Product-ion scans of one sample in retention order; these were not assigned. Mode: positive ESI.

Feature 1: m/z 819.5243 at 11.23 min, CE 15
ions <- data.frame(moz = c(110.0708, 120.0814, 129.1005, 136.0782, 187.1484, 201.1246, 356.2618, 560.6957, 715.3795, 719.0021, 739.0967, 761.9404, 763.5410, 781.0753, 781.2546, 791.7512, 794.1244, 816.0522),
  h = c(100, 46, 64, 65, 41, 41, 46, 38, 41, 42, 38, 77, 53, 73, 53, 41, 48, 49))

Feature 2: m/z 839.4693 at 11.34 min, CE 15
ions <- data.frame(moz = c(110.0694, 120.0809, 129.1007, 136.0771, 544.2626, 702.7643, 727.0224, 734.7779, 735.0056, 776.1003, 776.1230, 787.0207, 790.2390, 802.6762, 810.0776, 827.4125, 827.9120, 836.0762),
  h = c(100, 57, 40, 50, 43, 32, 48, 40, 39, 42, 32, 36, 32, 32, 39, 47, 50, 55))

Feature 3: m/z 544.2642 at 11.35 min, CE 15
ions <- data.frame(moz = c(526.2538, 527.2625, 544.2652),
  h = c(3, 1, 100))

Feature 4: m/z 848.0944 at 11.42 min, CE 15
ions <- data.frame(moz = c(110.0723, 120.0812, 129.1020, 744.5577, 744.7709, 761.2146, 766.8290, 780.4876, 802.6740, 807.8420, 809.9448, 819.9052, 820.1580, 825.6549, 829.1223, 830.2372, 832.2090, 840.0264),
  h = c(96, 83, 80, 64, 95, 52, 52, 63, 62, 74, 78, 75, 63, 94, 100, 56, 73, 72))

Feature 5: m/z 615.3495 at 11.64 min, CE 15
ions <- data.frame(moz = c(107.0877, 121.1007, 131.0862, 133.1007, 145.1027, 149.0956, 311.2701, 313.1508, 393.3085, 411.3275, 412.3265, 413.2682, 414.2722, 437.2033, 534.2566, 535.2593, 599.3502, 615.3484),
  h = c(43, 34, 54, 28, 35, 89, 31, 63, 30, 100, 44, 61, 35, 41, 82, 39, 36, 68))

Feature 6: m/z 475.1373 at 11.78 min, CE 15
ions <- data.frame(moz = c(104.0627, 107.0870, 126.0236, 136.9976, 143.0892, 147.1187, 155.0107, 187.1485, 189.1253, 205.1254, 209.1307, 263.1799, 299.1407, 303.2815, 337.2741, 339.6503, 472.2816, 475.1387),
  h = c(3, 3, 3, 3, 3, 3, 3, 4, 3, 3, 3, 4, 3, 4, 3, 3, 4, 100))

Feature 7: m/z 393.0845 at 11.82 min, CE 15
ions <- data.frame(moz = c(110.0717, 145.1003, 209.1299, 275.1755, 292.2020, 293.1821, 293.1892, 302.1848, 303.1892, 337.0230, 376.2577, 377.2618, 393.0798),
  h = c(4, 5, 7, 10, 11, 6, 5, 19, 5, 17, 100, 23, 6))

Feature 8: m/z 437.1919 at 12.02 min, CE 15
ions <- data.frame(moz = c(303.1199, 437.1921),
  h = c(1, 100))

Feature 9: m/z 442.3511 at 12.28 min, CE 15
ions <- data.frame(moz = c(105.0710, 109.1018, 121.1013, 131.0851, 133.1015, 145.1006, 147.1135, 147.1180, 159.1177, 160.1174, 179.0678, 184.0722, 199.1539, 237.0893, 253.1927, 286.7957, 321.2654, 442.3557),
  h = c(22, 29, 37, 32, 28, 29, 33, 31, 22, 29, 26, 23, 23, 21, 31, 21, 25, 100))

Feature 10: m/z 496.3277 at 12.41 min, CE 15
ions <- data.frame(moz = c(104.1072, 105.1104, 124.9999, 166.0629, 184.0732, 185.0766, 186.0771, 477.3154, 496.3283),
  h = c(23, 7, 21, 4, 100, 29, 7, 9, 6))

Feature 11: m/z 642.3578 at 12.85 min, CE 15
ions <- data.frame(moz = c(122.0597, 135.1161, 188.0909, 189.0942, 202.0271, 220.0335, 292.9939, 339.2886, 340.2957, 350.1378, 540.3080, 558.3073, 558.3211, 558.3329, 559.3096, 559.3345, 624.3419, 637.3843),
  h = c(10, 8, 13, 4, 5, 5, 5, 100, 22, 4, 38, 10, 24, 5, 6, 15, 5, 5))

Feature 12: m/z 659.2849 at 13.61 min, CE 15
ions <- data.frame(moz = c(184.0735, 659.2856),
  h = c(1, 100))

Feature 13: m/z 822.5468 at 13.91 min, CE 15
ions <- data.frame(moz = c(125.0005, 184.0731, 185.0765, 639.4874, 643.4631, 763.4660, 764.4649, 764.4811, 765.4859, 822.5529),
  h = c(8, 100, 5, 6, 6, 26, 9, 5, 6, 40))

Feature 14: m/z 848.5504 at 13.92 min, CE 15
ions <- data.frame(moz = c(146.9810, 184.0735, 385.2719, 597.4840, 665.4896, 667.4650, 668.4627, 668.4786, 721.4726, 780.5469, 781.5507, 789.4707, 789.4884, 790.4826, 791.4565, 791.4805, 792.4670, 848.5553),
  h = c(6, 64, 10, 19, 9, 79, 15, 15, 14, 40, 24, 27, 18, 29, 36, 12, 11, 100))

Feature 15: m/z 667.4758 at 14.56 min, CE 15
ions <- data.frame(moz = c(283.0136, 283.0274, 283.2579, 283.2678, 286.9844, 286.9922, 287.9928, 397.2949, 425.3246, 439.3354, 485.2008, 486.2058, 487.2085, 505.2304, 509.2017, 510.2162, 523.4645, 649.2662),
  h = c(23, 15, 17, 17, 29, 33, 9, 12, 10, 8, 48, 100, 39, 8, 17, 10, 18, 11))

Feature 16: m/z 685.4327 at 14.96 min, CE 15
ions <- data.frame(moz = c(685.4326),
  h = c(100))

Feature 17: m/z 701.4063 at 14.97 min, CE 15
ions <- data.frame(moz = c(184.0725, 184.0784, 439.1981, 495.2638, 551.3242, 607.3862, 663.4492, 701.4064),
  h = c(2, 1, 1, 3, 2, 2, 3, 100))

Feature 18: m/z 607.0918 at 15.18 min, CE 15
ions <- data.frame(moz = c(251.0460, 327.0771, 328.0825, 383.1320, 383.1401, 384.1421, 439.2013, 440.2046, 440.2135, 495.2643, 496.2678, 497.2702, 551.3257, 552.3302),
  h = c(6, 77, 14, 13, 35, 12, 70, 16, 6, 100, 36, 6, 32, 9))

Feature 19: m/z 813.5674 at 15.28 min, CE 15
ions <- data.frame(moz = c(124.9994, 184.0737, 185.0779, 629.4727, 630.4766, 631.4675, 631.4977, 632.4657, 632.4777, 753.4601, 754.4741, 755.4609, 756.4678),
  h = c(6, 100, 6, 19, 13, 31, 5, 6, 7, 9, 6, 19, 9))

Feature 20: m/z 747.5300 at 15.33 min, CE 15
ions <- data.frame(moz = c(125.0015, 184.0728, 185.0767, 485.2002),
  h = c(10, 100, 10, 7))

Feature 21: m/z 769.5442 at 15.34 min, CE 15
ions <- data.frame(moz = c(125.0001, 184.0734, 185.0771, 645.4823, 646.4904),
  h = c(8, 100, 4, 23, 9))

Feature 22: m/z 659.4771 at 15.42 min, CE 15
ions <- data.frame(moz = c(133.0854, 251.0468, 302.9663, 327.0776, 383.1375, 439.2020, 481.2057, 495.2636, 551.3248, 607.3876),
  h = c(7, 4, 18, 38, 36, 67, 32, 100, 46, 29))

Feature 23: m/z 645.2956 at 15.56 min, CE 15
ions <- data.frame(moz = c(283.0186, 286.9897, 463.2176, 464.2224, 465.2337, 466.2365, 645.2960),
  h = c(16, 43, 6, 12, 100, 26, 58))

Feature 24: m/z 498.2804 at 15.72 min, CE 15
ions <- data.frame(moz = c(136.9326, 155.0096, 192.9595, 210.9301, 313.2730, 314.2787, 326.2693),
  h = c(8, 11, 5, 4, 100, 21, 9))

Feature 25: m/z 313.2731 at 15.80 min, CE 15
ions <- data.frame(moz = c(111.1338, 111.9683, 113.0215, 115.0187, 126.1621, 133.0315, 148.8347, 149.1888, 151.9760, 152.9039, 157.0065, 158.8700, 170.8081, 194.7969, 220.0217, 235.9579, 260.0178, 313.2758),
  h = c(38, 42, 53, 60, 51, 57, 39, 63, 49, 63, 35, 40, 35, 56, 44, 38, 47, 100))

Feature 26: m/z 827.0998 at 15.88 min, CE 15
ions <- data.frame(moz = c(104.8476, 104.8619, 107.0647, 110.0710, 120.0809, 129.1027, 136.0757, 140.1588, 294.1129, 358.4194, 739.2803, 763.5687, 764.1879, 792.3104, 795.8338, 796.9630, 803.5607, 824.9374),
  h = c(22, 49, 17, 67, 100, 51, 50, 19, 19, 23, 23, 27, 17, 19, 18, 18, 18, 18))

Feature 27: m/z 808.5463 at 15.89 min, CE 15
ions <- data.frame(moz = c(110.0717, 120.0803, 129.0663, 129.1022, 130.0512, 136.0785, 155.1160, 159.0775, 169.1335, 184.0730, 221.1025, 235.1185, 623.4968, 624.5026, 731.5473, 770.9042, 779.1791, 780.4023),
  h = c(100, 65, 33, 96, 39, 27, 25, 21, 28, 75, 25, 23, 45, 28, 22, 20, 25, 22))

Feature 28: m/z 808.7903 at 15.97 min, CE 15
ions <- data.frame(moz = c(110.0718, 120.0809, 129.1021, 130.0484, 136.0761, 169.1326, 173.1281, 235.1195, 240.1361, 254.1500, 725.2780, 744.1147, 776.8028, 792.1336, 796.9888, 800.1428, 800.5370, 807.1257),
  h = c(100, 17, 64, 30, 25, 17, 25, 21, 15, 16, 17, 22, 16, 15, 14, 17, 15, 13))

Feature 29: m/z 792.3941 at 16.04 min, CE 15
ions <- data.frame(moz = c(110.0713, 120.0802, 129.1034, 136.0762, 159.0936, 169.1334, 616.5353, 749.5347, 750.4002, 767.8994, 773.8649, 774.6018, 775.4017, 778.6979, 782.7302, 783.5375, 784.7248, 787.2867),
  h = c(68, 100, 94, 56, 28, 36, 30, 29, 33, 63, 33, 33, 38, 29, 28, 30, 30, 33))

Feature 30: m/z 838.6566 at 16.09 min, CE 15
ions <- data.frame(moz = c(110.0714, 129.1014, 681.1666, 780.5847, 784.2228, 806.7064, 808.8737, 809.9195, 810.5747, 815.4097, 815.8412, 817.4930, 818.0527, 822.0746, 824.8805, 825.8535, 830.0286, 831.1568),
  h = c(28, 44, 29, 30, 39, 54, 91, 35, 58, 40, 33, 32, 27, 28, 31, 41, 100, 61))

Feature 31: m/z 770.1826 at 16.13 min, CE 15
ions <- data.frame(moz = c(110.0701, 127.0859, 129.1025, 130.0495, 159.0771, 570.2867, 625.3290, 632.3565, 671.0833, 695.9565, 715.3527, 740.9514, 753.2592, 754.1234, 755.0599, 756.6281, 759.5356, 763.0507),
  h = c(64, 27, 100, 39, 30, 35, 27, 29, 60, 31, 44, 43, 28, 41, 60, 30, 45, 41))

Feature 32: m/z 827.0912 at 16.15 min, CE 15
ions <- data.frame(moz = c(120.0816, 129.1007, 136.0760, 212.1168, 615.2661, 656.0314, 711.1505, 748.2802, 753.6011, 779.5966, 791.4492, 791.4722, 798.5729, 806.1443, 820.6605, 820.7177, 823.8692, 823.9329),
  h = c(100, 57, 51, 68, 57, 49, 48, 94, 74, 61, 62, 88, 80, 50, 47, 78, 76, 71))

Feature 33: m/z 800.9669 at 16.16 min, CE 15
ions <- data.frame(moz = c(173.0521, 272.8847, 379.1964, 489.2112, 595.6221, 601.2963, 707.2963, 707.9882, 708.5560, 709.5637, 713.3774, 742.5283, 744.3554, 752.5099, 759.4864, 766.7821, 777.2001, 796.9617),
  h = c(41, 63, 43, 65, 44, 44, 57, 48, 65, 51, 74, 46, 61, 44, 80, 53, 100, 63))

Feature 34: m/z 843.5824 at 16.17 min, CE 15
ions <- data.frame(moz = c(129.1006, 129.1059, 430.7158, 614.9850, 626.8967, 698.3366, 714.1669, 751.1213, 771.8284, 776.9896, 783.9841, 790.8197, 802.7509, 805.3502, 808.0635, 817.3788, 832.1401, 842.0361),
  h = c(25, 25, 30, 29, 30, 26, 38, 32, 32, 34, 96, 49, 27, 100, 44, 45, 28, 32))

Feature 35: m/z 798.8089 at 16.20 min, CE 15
ions <- data.frame(moz = c(101.0721, 110.0703, 129.1002, 371.1811, 436.1996, 444.5432, 513.8868, 520.2480, 541.2046, 570.7928, 573.3032, 602.6295, 708.3439, 709.1761, 754.5856, 775.0995, 775.3678, 781.3784),
  h = c(90, 100, 76, 46, 43, 43, 44, 47, 45, 52, 45, 64, 45, 95, 88, 46, 55, 67))

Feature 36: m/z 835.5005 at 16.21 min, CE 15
ions <- data.frame(moz = c(129.1042, 447.4067, 462.9527, 522.2899, 534.6257, 553.8286, 606.5099, 632.3277, 651.4655, 654.3748, 658.1204, 666.5645, 741.4124, 746.7205, 757.8146, 758.3543, 785.3337, 810.1093),
  h = c(100, 55, 43, 52, 41, 38, 43, 47, 43, 51, 62, 75, 49, 45, 48, 44, 71, 42))

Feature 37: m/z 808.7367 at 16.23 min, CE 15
ions <- data.frame(moz = c(110.0727, 229.0920, 298.0895, 516.4842, 705.3503, 711.5825, 724.3514, 732.6071, 756.3698, 771.9888, 777.9030, 788.6842, 790.1007, 796.0936, 798.9279, 803.2305, 804.2493, 805.3323),
  h = c(44, 42, 47, 40, 60, 40, 51, 56, 45, 59, 57, 49, 51, 57, 44, 85, 80, 100))

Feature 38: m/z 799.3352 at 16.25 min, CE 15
ions <- data.frame(moz = c(104.0536, 120.0825, 138.0184, 162.0974, 217.1171, 225.0972, 237.1337, 447.2552, 511.7662, 552.5719, 610.2971, 634.2465, 675.3775, 707.8423, 711.3289, 792.8235, 795.2616, 795.4843),
  h = c(33, 32, 48, 30, 41, 35, 47, 32, 35, 33, 35, 37, 34, 59, 72, 44, 30, 100))

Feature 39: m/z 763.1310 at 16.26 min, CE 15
ions <- data.frame(moz = c(169.1355, 257.1419, 303.2811, 404.3580, 407.1007, 413.0406, 449.3770, 502.9374, 507.8226, 614.2988, 623.2226, 628.3566, 671.3732, 677.1622, 684.7086, 696.9614, 704.1103, 732.1078),
  h = c(45, 49, 44, 46, 46, 43, 55, 47, 45, 100, 57, 41, 42, 73, 58, 47, 50, 58))

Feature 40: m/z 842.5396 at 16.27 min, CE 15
ions <- data.frame(moz = c(124.0742, 129.1004, 185.0700, 185.0943, 191.0497, 334.1850, 405.9890, 501.2309, 550.9781, 615.7338, 618.5827, 626.1178, 742.5620, 748.8725, 756.8867, 757.3497, 776.2032, 796.6451),
  h = c(55, 74, 53, 64, 69, 57, 61, 71, 70, 53, 68, 83, 53, 58, 92, 100, 52, 55))

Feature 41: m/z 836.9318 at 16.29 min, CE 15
ions <- data.frame(moz = c(110.0713, 501.5626, 579.3467, 581.6133, 640.2923, 668.2071, 713.3447, 730.5198, 780.0114, 782.6476, 793.3625, 797.7277, 810.7199, 828.9907, 831.6262, 832.4041, 833.7940, 834.6317),
  h = c(52, 45, 58, 52, 45, 61, 54, 54, 61, 64, 100, 90, 83, 56, 73, 71, 69, 55))

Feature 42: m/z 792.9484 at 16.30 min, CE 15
ions <- data.frame(moz = c(102.0527, 166.9126, 182.8721, 198.1219, 243.1115, 343.2203, 472.8954, 478.7286, 507.1859, 540.2724, 554.3264, 645.8771, 651.8051, 679.1599, 691.8013, 704.3281, 711.0087, 738.9467),
  h = c(40, 100, 30, 40, 44, 51, 41, 27, 30, 36, 29, 35, 44, 33, 27, 36, 42, 65))

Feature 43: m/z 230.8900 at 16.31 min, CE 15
ions <- data.frame(moz = c(100.9494, 129.9054, 130.9118, 132.9037, 133.9064, 134.9067, 146.9125, 148.9080, 148.9576, 149.9102, 150.9072, 150.9129, 168.9266, 174.1064, 185.0464, 187.1244, 193.1272, 204.8318),
  h = c(10, 7, 7, 100, 14, 15, 7, 13, 7, 12, 9, 25, 8, 10, 8, 12, 9, 7))

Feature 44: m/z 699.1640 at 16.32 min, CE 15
ions <- data.frame(moz = c(186.1241, 234.1285, 246.1186, 254.1239, 387.0644, 414.2181, 414.2456, 462.1518, 467.6884, 476.7324, 503.6667, 546.6868, 609.6668, 611.2891, 611.6638, 656.5380, 680.3450, 694.3044),
  h = c(71, 62, 79, 56, 58, 63, 65, 77, 73, 56, 56, 63, 65, 69, 98, 100, 81, 87))

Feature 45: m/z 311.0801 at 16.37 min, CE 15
ions <- data.frame(moz = c(118.1481, 155.9044, 156.0811, 194.8652, 205.8652, 209.8724, 210.8719, 210.8808, 211.8747, 226.8994, 227.8505, 227.8792, 229.8919, 250.9042, 251.8987, 252.8972, 286.9225, 304.8082),
  h = c(7, 10, 11, 8, 9, 100, 26, 10, 15, 8, 8, 16, 7, 18, 10, 9, 9, 9))

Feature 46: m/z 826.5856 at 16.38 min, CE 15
ions <- data.frame(moz = c(257.1380, 466.2287, 476.2293, 481.0607, 528.2472, 530.2263, 562.0729, 563.0966, 568.1619, 568.2800, 569.8757, 625.7579, 665.6667, 681.5997, 700.1422, 737.5033, 778.8557, 817.2201),
  h = c(34, 49, 38, 35, 62, 51, 74, 46, 45, 40, 85, 72, 40, 52, 100, 39, 74, 52))

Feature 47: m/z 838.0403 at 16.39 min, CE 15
ions <- data.frame(moz = c(208.0769, 266.1185, 473.0033, 545.2530, 553.3039, 629.1870, 647.8520, 654.1960, 678.3513, 720.1075, 727.8198, 731.0597, 739.1227, 753.3552, 794.5438, 799.5859, 826.2741, 835.9088),
  h = c(48, 78, 100, 57, 61, 52, 64, 60, 52, 63, 66, 66, 85, 58, 70, 52, 49, 58))

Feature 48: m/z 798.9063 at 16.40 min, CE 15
ions <- data.frame(moz = c(141.0659, 212.1084, 229.1581, 296.1722, 371.2670, 480.8066, 510.9433, 530.0922, 540.6076, 560.6520, 660.2932, 673.7538, 719.5505, 732.0681, 733.5709, 735.5197, 753.5292, 783.6505),
  h = c(72, 100, 83, 96, 64, 72, 94, 81, 81, 68, 81, 66, 79, 62, 62, 70, 72, 89))

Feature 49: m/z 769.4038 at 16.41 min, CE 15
ions <- data.frame(moz = c(264.1751, 274.8116, 339.2111, 425.6517, 462.9191, 480.1964, 503.2703, 506.1657, 533.6631, 573.5671, 576.2575, 578.7814, 579.5156, 652.3525, 725.0657, 754.0630, 756.0450, 767.6914),
  h = c(42, 41, 37, 46, 56, 62, 49, 44, 48, 44, 75, 37, 49, 41, 37, 37, 100, 97))

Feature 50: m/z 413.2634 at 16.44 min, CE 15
ions <- data.frame(moz = c(158.9733, 204.8335, 258.8251, 260.7706, 264.7969, 265.8092, 283.8188, 301.8275, 304.0999, 305.7600, 326.8051, 327.8159, 329.8560, 333.2439, 349.7532, 354.1927, 355.8052, 413.2599),
  h = c(16, 34, 16, 35, 21, 66, 37, 18, 17, 20, 28, 27, 24, 14, 23, 15, 100, 50))

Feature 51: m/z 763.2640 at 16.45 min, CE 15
ions <- data.frame(moz = c(168.1080, 227.1029, 280.7528, 328.6954, 333.1946, 367.2062, 461.1997, 501.1115, 571.6158, 573.0405, 587.7444, 617.7732, 633.8358, 656.6146, 670.6248, 685.5482, 699.0907, 716.5740),
  h = c(80, 86, 49, 96, 53, 82, 61, 49, 55, 100, 100, 96, 75, 78, 63, 51, 82, 61))

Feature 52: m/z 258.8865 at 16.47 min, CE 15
ions <- data.frame(moz = c(112.9518, 126.8890, 130.8643, 133.0762, 141.0728, 145.8725, 166.0655, 172.8631, 173.8880, 176.8685, 177.8719, 180.9199, 187.1273, 193.8752, 205.1102, 209.9209, 216.9395, 238.9364),
  h = c(61, 67, 79, 77, 85, 87, 46, 54, 67, 49, 74, 100, 82, 54, 77, 56, 77, 82))

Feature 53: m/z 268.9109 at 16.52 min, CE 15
ions <- data.frame(moz = c(103.9232, 106.0752, 125.0791, 126.8796, 128.0646, 132.9036, 137.8737, 140.9470, 145.1079, 153.0622, 153.8773, 156.8878, 180.9251, 185.8797, 212.8377, 212.9398, 218.0505, 219.1751),
  h = c(49, 51, 41, 41, 38, 100, 49, 43, 41, 58, 64, 54, 67, 85, 74, 51, 74, 56))

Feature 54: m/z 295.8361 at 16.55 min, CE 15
ions <- data.frame(moz = c(118.9239, 127.8867, 129.8779, 135.0926, 143.9228, 171.8559, 171.8635, 171.8779, 173.8672, 173.8744, 175.8634, 177.8659, 189.8662, 189.8722, 198.9349, 206.8215, 217.8800, 221.0231),
  h = c(19, 35, 51, 31, 17, 100, 15, 23, 31, 16, 17, 17, 28, 30, 18, 22, 23, 20))

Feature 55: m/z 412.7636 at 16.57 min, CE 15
ions <- data.frame(moz = c(168.0032, 204.8337, 233.8299, 260.7600, 260.7706, 261.7757, 264.8007, 265.8111, 276.7621, 283.8160, 306.7695, 311.8316, 327.8107, 350.7691, 352.7777, 355.7627, 355.7998, 357.8040),
  h = c(27, 57, 21, 26, 24, 58, 69, 100, 29, 32, 33, 21, 33, 38, 22, 23, 43, 40))

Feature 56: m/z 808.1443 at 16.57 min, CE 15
ions <- data.frame(moz = c(143.1205, 146.9833, 256.0046, 461.0904, 496.3954, 519.7147, 534.8729, 539.2462, 651.2814, 654.3582, 695.6053, 727.9407, 735.3541, 747.3405, 779.2850, 783.5201, 802.8894, 804.6805),
  h = c(35, 31, 27, 60, 44, 32, 28, 29, 100, 47, 44, 27, 46, 28, 27, 26, 86, 48))

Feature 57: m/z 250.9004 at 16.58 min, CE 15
ions <- data.frame(moz = c(128.0580, 133.9044, 150.9065, 150.9149, 151.9197, 151.9264, 153.1732, 168.9237, 172.8660, 186.8895, 190.9340),
  h = c(23, 41, 38, 34, 25, 85, 33, 26, 49, 100, 82))

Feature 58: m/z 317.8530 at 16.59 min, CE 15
ions <- data.frame(moz = c(108.8536, 128.8817, 133.1068, 187.0555, 189.8668, 191.2321, 191.8747, 191.8916, 212.8728, 213.8727, 218.8484, 222.8435, 232.0821, 232.8691, 236.8966, 248.8180, 273.8560, 296.1187),
  h = c(55, 41, 62, 39, 100, 73, 39, 41, 72, 56, 44, 36, 52, 39, 54, 54, 51, 42))

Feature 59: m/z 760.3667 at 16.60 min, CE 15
ions <- data.frame(moz = c(148.0611, 196.0233, 228.1633, 262.2281, 363.9926, 404.7760, 463.7392, 512.6538, 543.5537, 549.6998, 608.7452, 630.0065, 649.1356, 659.5619, 671.7007, 714.6448, 740.5959, 742.0348),
  h = c(85, 85, 60, 58, 85, 80, 70, 60, 62, 100, 62, 70, 92, 73, 60, 90, 67, 90))

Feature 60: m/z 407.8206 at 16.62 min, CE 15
ions <- data.frame(moz = c(144.8683, 156.8997, 202.8360, 211.8441, 224.8401, 264.7993, 275.8024, 278.2727, 280.6885, 281.8017, 286.8023, 298.8045, 300.8044, 302.8251, 331.7916, 340.8365, 345.8323, 369.8303),
  h = c(28, 49, 45, 26, 22, 100, 20, 31, 24, 23, 24, 28, 22, 25, 26, 29, 20, 24))

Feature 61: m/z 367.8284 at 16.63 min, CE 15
ions <- data.frame(moz = c(142.8683, 172.8880, 207.8214, 208.7906, 213.8839, 231.0101, 231.8390, 238.8951, 247.8177, 249.8391, 288.0562, 290.8260, 304.9254, 305.8210, 311.7935, 312.9133, 341.0533, 345.1496),
  h = c(27, 31, 23, 100, 36, 41, 29, 31, 42, 39, 29, 24, 29, 34, 25, 31, 25, 31))

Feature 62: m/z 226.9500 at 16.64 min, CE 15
ions <- data.frame(moz = c(131.5904, 136.1810, 171.9395, 203.8320),
  h = c(64, 65, 70, 100))

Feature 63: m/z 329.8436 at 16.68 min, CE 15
ions <- data.frame(moz = c(140.9169, 158.9263, 167.9187, 186.9958, 196.8944, 217.0498, 217.8419, 228.1046, 232.8245, 247.8361, 249.8253, 249.8318, 249.8490, 250.8308, 251.8272, 289.8417, 297.8471, 304.7939),
  h = c(52, 46, 35, 36, 37, 60, 87, 30, 100, 55, 34, 50, 35, 36, 31, 34, 35, 32))

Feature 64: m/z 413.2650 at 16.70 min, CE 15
ions <- data.frame(moz = c(143.9735, 204.8302, 261.7815, 264.8053, 265.8040, 265.8143, 267.8062, 283.8158, 284.7887, 286.8355, 289.7739, 301.8363, 309.8397, 314.8493, 354.8120, 355.7983, 355.8088, 413.2617),
  h = c(25, 28, 69, 61, 100, 28, 25, 30, 36, 28, 26, 30, 26, 27, 26, 51, 34, 53))

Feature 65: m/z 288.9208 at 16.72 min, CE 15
ions <- data.frame(moz = c(112.8984, 132.9046, 144.8669, 145.8738, 157.8983, 167.8663, 172.8592, 173.8700, 184.1643, 187.9570, 190.8498, 198.8331, 200.8661, 212.8670, 212.8722, 229.8733, 251.8287, 276.7560),
  h = c(44, 41, 31, 30, 31, 33, 35, 54, 28, 30, 33, 28, 33, 38, 36, 100, 35, 30))

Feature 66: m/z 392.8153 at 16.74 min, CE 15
ions <- data.frame(moz = c(121.0617, 128.8939, 136.0609, 156.8892, 172.8592, 188.8563, 204.8328, 206.8558, 228.8188, 239.0812, 258.8304, 260.7945, 270.7912, 286.7912, 290.7996, 290.8054, 311.1644, 313.8165),
  h = c(49, 45, 63, 94, 49, 44, 46, 70, 54, 53, 76, 100, 66, 45, 51, 44, 59, 45))

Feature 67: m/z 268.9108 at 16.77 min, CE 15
ions <- data.frame(moz = c(110.0618, 132.9047, 156.8910, 156.8951, 172.9156, 189.8708, 192.8686, 197.8703, 202.8721, 208.8855, 210.2660, 215.0884, 228.8950, 231.0464),
  h = c(100, 22, 17, 23, 15, 29, 20, 31, 38, 15, 27, 16, 21, 18))

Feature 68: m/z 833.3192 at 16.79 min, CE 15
ions <- data.frame(moz = c(212.0317, 228.9859, 417.2047, 476.7760, 486.2162, 570.6127, 633.7588, 652.5087, 653.7043, 672.6425, 692.4006, 696.7552, 730.3430, 746.6274, 753.6169, 764.9103, 767.6028, 778.6018),
  h = c(40, 40, 63, 90, 46, 42, 40, 65, 42, 42, 100, 50, 71, 69, 75, 44, 58, 40))

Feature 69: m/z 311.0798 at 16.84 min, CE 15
ions <- data.frame(moz = c(143.0609, 156.0789, 158.0807, 161.9186, 192.8653, 192.8733, 209.8672, 209.8747, 210.8721, 210.8838, 223.7740, 227.8879, 246.1189, 250.9006, 251.8997, 252.8963, 264.9965, 284.7978),
  h = c(18, 22, 14, 18, 24, 23, 40, 100, 82, 21, 16, 28, 18, 38, 42, 27, 20, 14))

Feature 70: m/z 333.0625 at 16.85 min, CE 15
ions <- data.frame(moz = c(133.9069, 143.8563, 177.9001, 181.1133, 184.8553, 187.8300, 194.8549, 200.0428, 228.8240, 232.8259, 232.8313, 248.8398, 249.8390, 250.0431, 277.8666, 286.0440, 291.8693, 297.0862),
  h = c(43, 27, 44, 100, 50, 29, 27, 30, 39, 48, 36, 30, 41, 35, 43, 31, 43, 30))

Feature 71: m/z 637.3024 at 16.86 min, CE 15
ions <- data.frame(moz = c(220.9449, 279.0605, 281.9044, 337.0945, 379.8016, 394.7599, 394.7720, 412.7412, 433.7670, 448.3616, 457.8030, 488.7056, 514.8185, 526.7937, 573.1475, 593.1816, 617.6948, 630.2340),
  h = c(90, 64, 66, 64, 77, 56, 100, 51, 51, 60, 68, 73, 53, 51, 54, 56, 56, 60))

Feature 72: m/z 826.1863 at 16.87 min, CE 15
ions <- data.frame(moz = c(104.1103, 279.0860, 525.7416, 539.8412, 550.6541, 601.5286, 638.1714, 654.5760, 659.0055, 660.7017, 669.6021, 693.5970, 694.1554, 697.6814, 732.6526, 743.3976, 767.5703, 809.6097),
  h = c(100, 57, 43, 43, 73, 38, 38, 38, 40, 49, 54, 43, 41, 49, 40, 48, 41, 52))

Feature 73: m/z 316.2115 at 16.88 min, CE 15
ions <- data.frame(moz = c(134.8938, 137.9687, 144.9291, 146.9780, 172.8597, 188.0552, 201.2132, 201.8249, 207.8750, 212.8753, 215.8230, 216.8870, 222.8772, 226.9229, 228.8360, 257.8537, 258.8863, 293.7954),
  h = c(44, 49, 49, 92, 53, 100, 78, 53, 78, 53, 47, 75, 47, 78, 47, 92, 53, 50))

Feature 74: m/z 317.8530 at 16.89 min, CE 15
ions <- data.frame(moz = c(117.8628, 131.0193, 134.9424, 145.0474, 156.8889, 158.9320, 171.0566, 172.9384, 184.8932, 190.8257, 208.1596, 212.8712, 216.8278, 228.8962, 247.8396, 259.7534, 276.9033, 294.7073),
  h = c(28, 48, 68, 47, 38, 25, 43, 100, 47, 35, 42, 27, 32, 32, 30, 47, 53, 27))

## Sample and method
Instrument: Waters SYNAPT G2-S
